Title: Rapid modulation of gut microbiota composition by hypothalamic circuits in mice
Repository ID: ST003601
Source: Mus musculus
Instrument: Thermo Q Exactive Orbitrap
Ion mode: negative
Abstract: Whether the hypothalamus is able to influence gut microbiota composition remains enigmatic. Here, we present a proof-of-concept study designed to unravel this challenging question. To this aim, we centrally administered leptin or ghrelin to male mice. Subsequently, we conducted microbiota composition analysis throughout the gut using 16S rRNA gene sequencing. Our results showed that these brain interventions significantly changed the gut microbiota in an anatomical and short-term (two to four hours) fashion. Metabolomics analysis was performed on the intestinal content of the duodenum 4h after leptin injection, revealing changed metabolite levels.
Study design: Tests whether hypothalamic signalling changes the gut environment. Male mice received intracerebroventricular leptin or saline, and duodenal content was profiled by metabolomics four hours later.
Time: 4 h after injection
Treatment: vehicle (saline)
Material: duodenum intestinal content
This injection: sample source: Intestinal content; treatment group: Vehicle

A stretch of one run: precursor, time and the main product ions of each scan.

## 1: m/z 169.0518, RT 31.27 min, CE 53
MZ: 85.0302; 83.0145; 169.0526; 67.0191; 91.9931
rel_int: 100; 83; 80; 68; 58

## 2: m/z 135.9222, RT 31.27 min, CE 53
MZ: 61.9883; 91.9888; 84.9294; 119.9819; 60.9429; 132.8548; 54.0468; 60.0282
rel_int: 100; 7; 6; 6; 6; 6; 6; 5

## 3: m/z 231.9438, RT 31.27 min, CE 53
MZ: 61.9884; 99.9269; 91.9889; 136.1639; 55.0423
rel_int: 100; 18; 13; 12; 9

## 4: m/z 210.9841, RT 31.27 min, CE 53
MZ: 91.9910; 68.9959; 169.1758; 187.8370; 184.2018
rel_int: 100; 64; 61; 58; 53

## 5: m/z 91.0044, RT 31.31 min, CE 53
MZ: 88.0258; 65.3894; 78.7664; 56.9880; 66.7197; 81.2882
rel_int: 100; 76; 73; 70; 68; 67

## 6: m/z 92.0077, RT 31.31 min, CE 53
MZ: 64.7489; 59.2677; 81.6371; 71.0579
rel_int: 100; 90; 83; 79

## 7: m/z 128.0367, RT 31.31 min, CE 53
MZ: 128.0367; 113.1346; 64.6548; 57.4779; 68.6955; 60.2002; 50.0725
rel_int: 100; 11; 10; 9; 9; 8; 8

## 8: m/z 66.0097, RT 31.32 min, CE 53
MZ: 66.0098; 50.4398
rel_int: 100; 1

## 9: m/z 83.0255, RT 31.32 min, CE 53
MZ: 83.0257
rel_int: 100

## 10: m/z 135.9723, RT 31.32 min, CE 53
MZ: 61.9884; 135.9724; 91.9936; 91.9887; 53.0161
rel_int: 100; 13; 9; 7; 6

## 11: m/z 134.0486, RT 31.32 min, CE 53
MZ: 134.0487; 91.9905; 96.9610; 79.0076
rel_int: 100; 50; 31; 30

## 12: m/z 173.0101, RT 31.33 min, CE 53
MZ: 91.9930; 84.3382; 51.9100; 64.9841; 68.1101; 85.5643; 51.1534; 60.2419; 55.7973
rel_int: 100; 76; 76; 66; 65; 64; 63; 63; 62

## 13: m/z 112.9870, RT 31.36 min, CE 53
MZ: 68.9959; 112.9870
rel_int: 100; 4

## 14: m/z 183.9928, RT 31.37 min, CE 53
MZ: 68.9958; 69.9992; 113.9904; 112.9869; 91.9891; 142.0227
rel_int: 100; 45; 22; 7; 5; 3

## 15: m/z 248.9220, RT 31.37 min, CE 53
MZ: 99.9268; 169.1599; 244.1165; 211.8701
rel_int: 100; 56; 44; 42

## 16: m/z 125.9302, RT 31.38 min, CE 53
MZ: 125.9299; 91.9894; 61.9573; 94.9327
rel_int: 100; 79; 43; 39

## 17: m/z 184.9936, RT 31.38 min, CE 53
MZ: 68.9959; 66.0583; 85.8692; 62.9566; 50.0799
rel_int: 100; 20; 17; 15; 14

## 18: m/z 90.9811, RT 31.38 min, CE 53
MZ: 74.5074; 51.8718
rel_int: 100; 97

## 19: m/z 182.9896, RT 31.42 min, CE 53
MZ: 68.9958; 112.9871
rel_int: 100; 26

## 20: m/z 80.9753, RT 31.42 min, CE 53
MZ: 54.1556; 58.1102; 50.7276
rel_int: 100; 93; 92

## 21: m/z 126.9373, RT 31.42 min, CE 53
MZ: 82.9466; 69.4519; 84.3472; 104.6535
rel_int: 100; 7; 7; 7

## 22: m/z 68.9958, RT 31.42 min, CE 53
MZ: 62.8746; 58.7975
rel_int: 100; 99

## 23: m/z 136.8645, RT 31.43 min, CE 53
MZ: 136.8643; 91.9911; 65.9987; 90.4717; 104.6371; 84.8475
rel_int: 100; 33; 31; 24; 23; 23

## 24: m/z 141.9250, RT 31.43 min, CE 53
MZ: 99.9270; 91.9907; 109.9356; 84.1006
rel_int: 100; 58; 32; 19

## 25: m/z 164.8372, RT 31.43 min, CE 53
MZ: 61.9883; 91.9919; 164.8380; 73.9007
rel_int: 100; 80; 46; 37

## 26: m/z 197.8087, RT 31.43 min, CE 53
MZ: 162.8408; 61.9885; 141.7122; 116.4882; 58.8690; 62.0695
rel_int: 100; 99; 58; 54; 51; 43

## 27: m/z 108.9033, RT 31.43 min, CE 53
MZ: 101.8193; 91.9904; 100.2031; 102.4585; 67.2429; 57.8020
rel_int: 100; 99; 93; 92; 81; 76

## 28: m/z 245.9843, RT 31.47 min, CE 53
MZ: 61.9883
rel_int: 100

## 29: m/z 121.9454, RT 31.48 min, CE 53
MZ: 61.9883
rel_int: 100

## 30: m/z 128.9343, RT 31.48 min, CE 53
MZ: 84.9438; 86.7692; 56.3719; 54.0405
rel_int: 100; 14; 13; 12

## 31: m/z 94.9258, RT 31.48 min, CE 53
MZ: 94.9259; 54.9512; 52.9122
rel_int: 100; 51; 39

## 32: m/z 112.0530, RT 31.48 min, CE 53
MZ: 112.0531; 91.9907; 68.9271; 95.4379; 66.2665; 52.3948
rel_int: 100; 58; 24; 24; 21; 19

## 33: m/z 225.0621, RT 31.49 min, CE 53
MZ: 91.9905; 110.8981; 81.1825; 51.9935; 55.1308
rel_int: 100; 49; 48; 39; 39

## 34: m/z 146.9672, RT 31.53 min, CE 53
MZ: 61.9884
rel_int: 100

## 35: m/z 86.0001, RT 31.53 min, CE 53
MZ: 86.0003; 71.6978; 83.8925; 77.3975; 60.2897; 55.2174
rel_int: 100; 6; 6; 6; 6; 5

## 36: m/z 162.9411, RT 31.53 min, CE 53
MZ: 61.9883
rel_int: 100

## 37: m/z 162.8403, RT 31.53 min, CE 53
MZ: 61.9883; 162.8403; 91.9921; 95.9677; 60.0043
rel_int: 100; 16; 6; 3; 3

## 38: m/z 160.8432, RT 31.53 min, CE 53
MZ: 160.8432; 126.1625; 57.9862; 63.5186
rel_int: 100; 25; 21; 19

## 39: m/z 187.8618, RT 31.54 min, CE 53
MZ: 61.9885; 141.8692; 159.8801
rel_int: 100; 42; 35

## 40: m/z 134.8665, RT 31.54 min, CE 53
MZ: 134.8670; 92.0262; 65.0147; 66.0101; 99.9273; 91.9901; 84.0171
rel_int: 100; 63; 38; 25; 19; 13; 9
